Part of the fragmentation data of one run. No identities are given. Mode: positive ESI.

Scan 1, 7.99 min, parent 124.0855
|| M/Z || relative abundance ||
|| 83.0601 || 73 ||
|| 124.0858 || 1000 ||

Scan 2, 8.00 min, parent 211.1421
|| M/Z || relative abundance ||
|| 113.1060 || 111 ||
|| 135.9685 || 78 ||
|| 151.0088 || 99 ||
|| 152.0797 || 111 ||
|| 168.0704 || 78 ||
|| 170.0870 || 45 ||
|| 171.0864 || 78 ||
|| 198.0820 || 74 ||
|| 211.1452 || 1000 ||

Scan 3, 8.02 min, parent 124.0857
|| M/Z || relative abundance ||
|| 84.0440 || 41 ||
|| 95.0469 || 38 ||
|| 124.0842 || 1000 ||

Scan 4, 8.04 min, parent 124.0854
|| M/Z || relative abundance ||
|| 83.0611 || 159 ||
|| 84.0544 || 59 ||
|| 85.0725 || 94 ||
|| 105.0387 || 42 ||
|| 124.0873 || 1000 ||

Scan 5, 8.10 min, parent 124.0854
|| M/Z || relative abundance ||
|| 123.0884 || 100 ||
|| 123.8204 || 23 ||
|| 124.0857 || 1000 ||
|| 124.4102 || 25 ||

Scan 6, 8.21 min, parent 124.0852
|| M/Z || relative abundance ||
|| 83.0602 || 29 ||
|| 124.0853 || 1000 ||

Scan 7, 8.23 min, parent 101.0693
|| M/Z || relative abundance ||
|| 100.0721 || 361 ||
|| 100.1065 || 122 ||
|| 101.0697 || 1000 ||

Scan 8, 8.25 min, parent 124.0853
|| M/Z || relative abundance ||
|| 80.0351 || 23 ||
|| 82.0522 || 32 ||
|| 82.9423 || 22 ||
|| 107.0596 || 15 ||
|| 124.0859 || 1000 ||

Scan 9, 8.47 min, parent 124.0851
|| M/Z || relative abundance ||
|| 83.0624 || 78 ||
|| 84.0536 || 47 ||
|| 108.9493 || 14 ||
|| 124.0859 || 1000 ||

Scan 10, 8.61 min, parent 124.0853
|| M/Z || relative abundance ||
|| 83.0584 || 50 ||
|| 106.0214 || 15 ||
|| 106.0638 || 12 ||
|| 124.0849 || 1000 ||

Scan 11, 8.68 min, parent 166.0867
|| M/Z || relative abundance ||
|| 79.0553 || 89 ||
|| 82.9423 || 78 ||
|| 83.0562 || 78 ||
|| 93.0679 || 86 ||
|| 120.0788 || 654 ||
|| 121.0760 || 206 ||
|| 124.0333 || 70 ||
|| 124.0850 || 1000 ||
|| 125.0590 || 62 ||
|| 125.0843 || 249 ||
|| 126.0559 || 86 ||
|| 139.0948 || 78 ||
|| 149.0851 || 218 ||
|| 156.9392 || 86 ||

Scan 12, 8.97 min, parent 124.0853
|| M/Z || relative abundance ||
|| 83.0582 || 37 ||
|| 124.0845 || 1000 ||

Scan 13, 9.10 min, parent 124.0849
|| M/Z || relative abundance ||
|| 82.9445 || 16 ||
|| 83.0590 || 19 ||
|| 97.0731 || 19 ||
|| 124.0853 || 1000 ||

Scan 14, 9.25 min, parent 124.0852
|| M/Z || relative abundance ||
|| 83.0602 || 27 ||
|| 84.0426 || 8 ||
|| 124.0854 || 1000 ||

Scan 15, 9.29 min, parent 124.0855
|| M/Z || relative abundance ||
|| 83.0590 || 14 ||
|| 124.0851 || 1000 ||

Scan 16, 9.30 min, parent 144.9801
|| M/Z || relative abundance ||
|| 104.0453 || 119 ||
|| 121.9649 || 1000 ||
|| 123.9634 || 148 ||
|| 131.9598 || 85 ||
|| 133.9605 || 41 ||
|| 144.9820 || 192 ||

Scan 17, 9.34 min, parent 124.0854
|| M/Z || relative abundance ||
|| 83.0592 || 19 ||
|| 84.0436 || 13 ||
|| 85.0743 || 31 ||
|| 98.0685 || 23 ||
|| 107.0588 || 23 ||
|| 124.0848 || 1000 ||

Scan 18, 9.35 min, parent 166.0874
|| M/Z || relative abundance ||
|| 83.0579 || 131 ||
|| 103.0517 || 80 ||
|| 120.0797 || 1000 ||
|| 121.0871 || 167 ||
|| 123.0893 || 100 ||
|| 124.0469 || 72 ||
|| 124.0844 || 474 ||
|| 125.0766 || 171 ||
|| 131.0477 || 120 ||
|| 148.0843 || 231 ||
|| 149.0721 || 155 ||
|| 150.0640 || 44 ||

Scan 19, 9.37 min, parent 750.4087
|| M/Z || relative abundance ||
|| 175.1071 || 36 ||
|| 189.1233 || 36 ||
|| 219.0918 || 128 ||
|| 269.0947 || 33 ||
|| 299.0303 || 33 ||
|| 315.0608 || 52 ||
|| 331.1460 || 55 ||
|| 471.1644 || 40 ||
|| 472.1539 || 36 ||
|| 489.1632 || 36 ||
|| 653.3111 || 39 ||
|| 693.3527 || 107 ||
|| 694.3592 || 68 ||
|| 709.3789 || 1000 ||
|| 710.3846 || 393 ||
|| 711.3795 || 355 ||
|| 712.3829 || 109 ||

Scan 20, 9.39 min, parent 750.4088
|| M/Z || relative abundance ||
|| 163.1107 || 48 ||
|| 191.1387 || 55 ||
|| 215.0304 || 44 ||
|| 219.0913 || 135 ||
|| 264.1910 || 37 ||
|| 269.1039 || 65 ||
|| 271.0759 || 36 ||
|| 273.0747 || 39 ||
|| 299.0277 || 53 ||
|| 317.0369 || 63 ||
|| 331.1446 || 86 ||
|| 333.0658 || 69 ||
|| 388.2161 || 37 ||
|| 409.2329 || 49 ||
|| 471.1458 || 95 ||
|| 473.1554 || 50 ||
|| 489.1849 || 36 ||
|| 491.1502 || 49 ||
|| 653.3029 || 51 ||
|| 656.3322 || 38 ||
|| 693.3563 || 144 ||
|| 694.3533 || 209 ||
|| 695.3440 || 113 ||
|| 709.3818 || 1000 ||
|| 710.3854 || 743 ||
|| 711.3788 || 679 ||
|| 712.3845 || 163 ||
|| 713.3866 || 49 ||

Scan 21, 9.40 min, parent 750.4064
|| M/Z || relative abundance ||
|| 173.1317 || 36 ||
|| 219.0915 || 34 ||
|| 299.0231 || 40 ||
|| 317.0336 || 31 ||
|| 331.1404 || 32 ||
|| 471.1521 || 42 ||
|| 487.1812 || 33 ||
|| 632.4330 || 31 ||
|| 693.3416 || 142 ||
|| 694.3524 || 31 ||
|| 695.3542 || 76 ||
|| 709.2938 || 40 ||
|| 709.3817 || 1000 ||
|| 710.3831 || 503 ||
|| 711.3751 || 467 ||
|| 712.3806 || 122 ||
|| 713.3791 || 42 ||

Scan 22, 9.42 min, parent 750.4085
|| M/Z || relative abundance ||
|| 219.0934 || 72 ||
|| 271.0737 || 36 ||
|| 331.1474 || 36 ||
|| 387.1981 || 41 ||
|| 473.1452 || 39 ||
|| 693.3558 || 100 ||
|| 709.3831 || 1000 ||
|| 710.3903 || 362 ||
|| 711.3822 || 405 ||
|| 712.3886 || 124 ||

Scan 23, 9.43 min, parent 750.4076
|| M/Z || relative abundance ||
|| 299.0276 || 35 ||
|| 693.3211 || 36 ||
|| 693.3509 || 60 ||
|| 694.3618 || 38 ||
|| 695.3571 || 56 ||
|| 709.3824 || 1000 ||
|| 710.3889 || 620 ||
|| 711.3843 || 563 ||
|| 712.3882 || 161 ||
|| 713.3815 || 37 ||

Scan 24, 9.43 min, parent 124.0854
|| M/Z || relative abundance ||
|| 83.0603 || 110 ||
|| 107.0564 || 25 ||
|| 124.0865 || 1000 ||

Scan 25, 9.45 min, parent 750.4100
|| M/Z || relative abundance ||
|| 191.1417 || 41 ||
|| 219.0917 || 62 ||
|| 255.0464 || 35 ||
|| 271.0756 || 35 ||
|| 299.0220 || 40 ||
|| 333.0674 || 46 ||
|| 431.1199 || 34 ||
|| 471.1441 || 36 ||
|| 693.3505 || 72 ||
|| 694.3533 || 98 ||
|| 695.3487 || 31 ||
|| 709.3804 || 1000 ||
|| 710.3850 || 540 ||
|| 711.3788 || 521 ||
|| 712.3857 || 162 ||
|| 713.3818 || 66 ||

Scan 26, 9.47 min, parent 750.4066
|| M/Z || relative abundance ||
|| 173.1267 || 44 ||
|| 175.1130 || 49 ||
|| 203.0631 || 38 ||
|| 219.0929 || 194 ||
|| 255.0438 || 52 ||
|| 268.0826 || 31 ||
|| 299.0280 || 40 ||
|| 331.1408 || 98 ||
|| 433.1183 || 40 ||
|| 449.1256 || 48 ||
|| 471.1434 || 44 ||
|| 472.1541 || 51 ||
|| 487.1783 || 39 ||
|| 490.1934 || 32 ||
|| 621.2612 || 37 ||
|| 693.3483 || 106 ||
|| 694.3527 || 58 ||
|| 695.3445 || 51 ||
|| 709.2938 || 36 ||
|| 709.3798 || 1000 ||
|| 709.4800 || 43 ||
|| 710.3877 || 527 ||
|| 711.3809 || 440 ||
|| 712.3845 || 221 ||
|| 713.3937 || 76 ||
|| 750.4010 || 41 ||

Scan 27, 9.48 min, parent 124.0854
|| M/Z || relative abundance ||
|| 83.0595 || 41 ||
|| 96.0804 || 35 ||
|| 107.0578 || 49 ||
|| 124.0851 || 1000 ||

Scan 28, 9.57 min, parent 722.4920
|| M/Z || relative abundance ||
|| 327.0763 || 38 ||
|| 439.1999 || 64 ||
|| 495.2645 || 103 ||
|| 607.3911 || 44 ||
|| 663.4538 || 167 ||
|| 664.4584 || 56 ||
|| 685.4340 || 1000 ||
|| 686.4386 || 287 ||

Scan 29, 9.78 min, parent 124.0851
|| M/Z || relative abundance ||
|| 84.0500 || 46 ||
|| 124.0841 || 1000 ||

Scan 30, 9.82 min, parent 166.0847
|| M/Z || relative abundance ||
|| 103.0523 || 56 ||
|| 120.0781 || 1000 ||
|| 121.0824 || 118 ||
|| 131.0499 || 36 ||
|| 149.0585 || 78 ||
|| 166.0841 || 329 ||

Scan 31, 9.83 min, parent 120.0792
|| M/Z || relative abundance ||
|| 93.0768 || 53 ||
|| 103.0538 || 274 ||
|| 120.0790 || 1000 ||

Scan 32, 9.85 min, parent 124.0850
|| M/Z || relative abundance ||
|| 83.0633 || 56 ||
|| 106.0595 || 33 ||
|| 124.0857 || 1000 ||

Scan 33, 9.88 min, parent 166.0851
|| M/Z || relative abundance ||
|| 103.0535 || 32 ||
|| 120.0783 || 1000 ||
|| 121.0797 || 125 ||
|| 149.0579 || 100 ||
|| 166.0876 || 162 ||

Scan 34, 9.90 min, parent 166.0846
|| M/Z || relative abundance ||
|| 93.0674 || 52 ||
|| 96.9204 || 33 ||
|| 103.0517 || 68 ||
|| 120.0792 || 1000 ||
|| 121.0813 || 39 ||
|| 123.0886 || 52 ||
|| 124.0817 || 104 ||
|| 148.0905 || 34 ||
|| 149.0585 || 50 ||
|| 166.0858 || 211 ||

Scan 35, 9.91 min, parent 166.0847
|| M/Z || relative abundance ||
|| 103.0520 || 57 ||
|| 120.0781 || 1000 ||
|| 121.0805 || 106 ||
|| 124.0890 || 40 ||
|| 125.0792 || 75 ||
|| 131.0497 || 53 ||
|| 148.0860 || 66 ||
|| 149.0572 || 31 ||
|| 166.0826 || 204 ||

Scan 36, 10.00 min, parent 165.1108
|| M/Z || relative abundance ||
|| 83.0588 || 148 ||
|| 95.0575 || 58 ||
|| 105.0640 || 64 ||
|| 106.0638 || 70 ||
|| 107.0608 || 186 ||
|| 120.0807 || 224 ||
|| 122.0705 || 87 ||
|| 123.0880 || 137 ||
|| 124.0340 || 35 ||
|| 124.0900 || 96 ||
|| 124.1131 || 76 ||
|| 148.0865 || 87 ||
|| 148.1034 || 61 ||
|| 165.1124 || 1000 ||

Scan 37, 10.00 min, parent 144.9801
|| M/Z || relative abundance ||
|| 85.0392 || 44 ||
|| 103.9590 || 49 ||
|| 121.9648 || 1000 ||
|| 123.9635 || 142 ||
|| 131.9617 || 174 ||
|| 133.9569 || 67 ||
|| 144.9804 || 133 ||

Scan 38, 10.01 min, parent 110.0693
|| M/Z || relative abundance ||
|| 83.0613 || 48 ||
|| 86.0061 || 57 ||
|| 87.0024 || 138 ||
|| 89.0017 || 46 ||
|| 110.0690 || 1000 ||

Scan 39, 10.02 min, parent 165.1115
|| M/Z || relative abundance ||
|| 82.9452 || 74 ||
|| 107.0550 || 65 ||
|| 124.0806 || 98 ||
|| 141.9297 || 104 ||
|| 142.9565 || 54 ||
|| 147.0903 || 57 ||
|| 148.0818 || 271 ||
|| 165.1100 || 1000 ||

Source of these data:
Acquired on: maXis
Run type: blank
Method: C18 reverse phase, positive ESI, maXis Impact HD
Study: HMP cultures full set
Accession: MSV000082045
